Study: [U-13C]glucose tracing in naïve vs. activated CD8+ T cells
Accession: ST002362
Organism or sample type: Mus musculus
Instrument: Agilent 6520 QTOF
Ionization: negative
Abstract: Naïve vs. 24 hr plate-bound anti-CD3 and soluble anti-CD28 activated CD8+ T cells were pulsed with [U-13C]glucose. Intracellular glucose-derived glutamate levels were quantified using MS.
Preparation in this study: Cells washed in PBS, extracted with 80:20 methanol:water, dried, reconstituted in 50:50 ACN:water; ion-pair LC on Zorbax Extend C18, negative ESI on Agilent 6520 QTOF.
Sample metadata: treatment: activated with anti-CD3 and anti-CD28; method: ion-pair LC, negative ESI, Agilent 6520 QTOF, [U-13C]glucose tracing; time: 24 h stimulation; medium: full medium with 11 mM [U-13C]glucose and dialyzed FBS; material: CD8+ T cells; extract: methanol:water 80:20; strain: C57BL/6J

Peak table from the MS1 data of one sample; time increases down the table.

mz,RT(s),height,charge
132.867,72,1.3e3,-
379.003,72,1.3e3,-
197.967,72,1.2e3,-
301.010,74,1.2e3,-
349.008,74,1.2e3,-
265.000,74,1.2e3,-
431.016,74,1.2e3,-
275.172,74,1.5e3,-
381.011,74,1.4e3,-
291.010,75,1.6e3,-
391.010,75,1.4e3,-
269.003,75,1.2e3,-
451.020,75,1.2e3,-
337.014,76,1.4e3,-
399.014,76,1.3e3,-
247.002,76,1.2e3,-
415.019,76,1.2e3,-
377.007,76,1.2e3,-
325.008,76,1.2e3,-
417.018,76,1.4e3,-
409.009,76,1.2e3,-
397.012,76,1.2e3,-
165.039,76,1.5e3,-
395.009,76,1.4e3,-
441.012,76,1.2e3,-
273.016,77,1.4e3,-
209.006,77,1.5e3,-
351.009,77,1.3e3,-
239.060,77,1.2e3,-
391.005,77,1.5e3,-
451.020,77,1.3e3,-
433.019,77,1.3e3,-
245.001,77,1.2e3,-
353.007,77,1.2e3,-
419.020,77,1.5e3,-
305.018,77,1.4e3,-
413.013,77,1.2e3,-
401.018,77,1.2e3,-
427.017,77,1.2e3,-
373.009,77,1.9e3,-
331.005,77,1.3e3,-
483.026,77,1.3e3,-
425.010,77,1.3e3,-
457.013,77,1.2e3,-
339.008,78,1.5e3,-
307.007,78,1.2e3,-
285.002,78,1.3e3,-
281.002,78,1.3e3,-
289.011,78,1.3e3,-
305.013,78,1.3e3,-
367.008,78,1.2e3,-
383.019,78,1.2e3,-
241.009,78,1.7e3,-
411.013,78,1.3e3,-
245.004,78,1.3e3,-
429.013,78,1.2e3,-
226.986,79,4.0e3,-
393.011,79,1.5e3,-
471.018,79,1.5e3,-
341.007,79,1.8e3,-
437.015,79,1.7e3,-
291.007,79,1.3e3,-
501.021,79,1.3e3,-
319.005,79,1.4e3,-
417.011,79,1.3e3,-
421.015,79,1.2e3,-
467.015,79,1.2e3,-
487.019,79,1.2e3,-
180.981,80,1.5e3,-
397.004,80,1.2e3,-
381.007,80,1.3e3,-
417.017,80,1.2e3,-
307.006,80,1.2e3,-
495.020,80,1.2e3,-
277.002,81,1.4e3,-
363.009,81,1.4e3,-
278.993,81,1.4e3,-
301.003,81,1.2e3,-
387.016,81,1.5e3,-
385.005,81,1.3e3,-
343.007,81,2.1e3,-
299.006,81,1.2e3,-
423.010,82,1.5e3,-
417.012,82,1.4e3,-
469.018,82,1.4e3,-
321.010,82,1.2e3,-
355.013,82,1.9e3,-
264.996,82,1.5e3,-
465.020,82,1.3e3,-
413.008,82,1.2e3,-
291.008,82,1.4e3,-
369.005,82,1.3e3,-
433.015,82,1.2e3,-
431.013,82,1.2e3,-
327.003,82,1.2e3,-
268.996,82,1.9e3,-
401.015,82,1.3e3,-
505.016,82,1.2e3,-
259.004,83,2.0e3,-
441.014,83,1.2e3,-
445.008,83,1.3e3,-
407.007,83,1.3e3,-
218.994,83,1.2e3,-
383.009,83,1.2e3,-
377.004,83,1.2e3,-
278.986,84,1.6e3,-
236.989,84,1.4e3,-
333.009,84,1.4e3,-
383.012,84,1.2e3,-
401.009,85,1.3e3,-
234.992,85,1.3e3,-
431.008,85,1.2e3,-
328.999,86,1.4e3,-
349.004,86,1.4e3,-
367.007,86,1.2e3,-
393.007,86,1.7e3,-
405.013,86,1.7e3,-
241.007,86,1.7e3,-
278.990,86,1.6e3,-
301.004,86,1.6e3,-
333.004,86,1.6e3,-
276.998,86,1.5e3,-
389.008,86,1.3e3,-
363.003,86,1.3e3,-
244.997,86,1.2e3,-
307.003,86,1.2e3,-
299.000,86,1.2e3,-
489.014,86,1.2e3,-
357.008,86,1.7e3,-
259.006,86,1.7e3,-
337.014,86,1.4e3,-
487.016,86,1.4e3,-
234.995,86,1.3e3,-
377.005,86,1.2e3,-
295.001,86,1.2e3,-
359.009,86,1.7e3,-
405.014,86,1.7e3,-
309.004,86,1.5e3,-
301.001,86,1.5e3,-
457.012,86,1.5e3,-
321.004,86,1.4e3,-
280.998,86,1.4e3,-
475.013,86,1.4e3,-
395.008,86,1.3e3,-
197.808,86,2.1e3,-
268.995,86,1.9e3,-
323.010,86,1.9e3,-
379.005,86,1.6e3,-
325.006,86,1.5e3,-
435.015,86,1.5e3,-
451.019,86,1.3e3,-
177.000,86,1.3e3,-
409.005,86,1.3e3,-
433.020,86,1.3e3,-
303.006,86,1.3e3,-
317.001,86,1.2e3,-
403.016,86,1.2e3,-
449.016,86,1.2e3,-
373.008,87,2.2e3,-
355.013,87,2.0e3,-
195.812,87,1.7e3,-
277.002,87,1.4e3,-
415.017,87,1.3e3,-
218.996,87,1.3e3,-
281.003,87,1.3e3,-
417.016,87,1.2e3,-
365.013,87,1.2e3,-
375.009,87,1.8e3,-
341.005,87,1.7e3,-
363.008,87,1.6e3,-
339.005,87,1.5e3,-
331.004,87,1.5e3,-
251.000,87,1.4e3,-
236.992,87,1.4e3,-
429.013,87,1.4e3,-
453.017,87,1.3e3,-
447.012,87,1.3e3,-
305.011,87,1.3e3,-
413.014,87,1.2e3,-
360.004,87,1.2e3,-
425.013,87,1.2e3,-
481.020,87,1.2e3,-
399.012,87,1.2e3,-
361.004,87,2.8e3,-
455.014,87,1.9e3,-
433.014,87,1.6e3,-
423.011,87,1.5e3,-
419.019,87,1.4e3,-
401.010,87,1.4e3,-
473.012,87,1.4e3,-
381.005,87,1.4e3,-
439.017,87,1.4e3,-
345.006,87,1.4e3,-
371.017,87,1.3e3,-
483.019,87,1.3e3,-
367.003,87,1.2e3,-
411.012,87,1.2e3,-
335.005,87,1.2e3,-
273.017,87,1.2e3,-
369.010,87,1.2e3,-
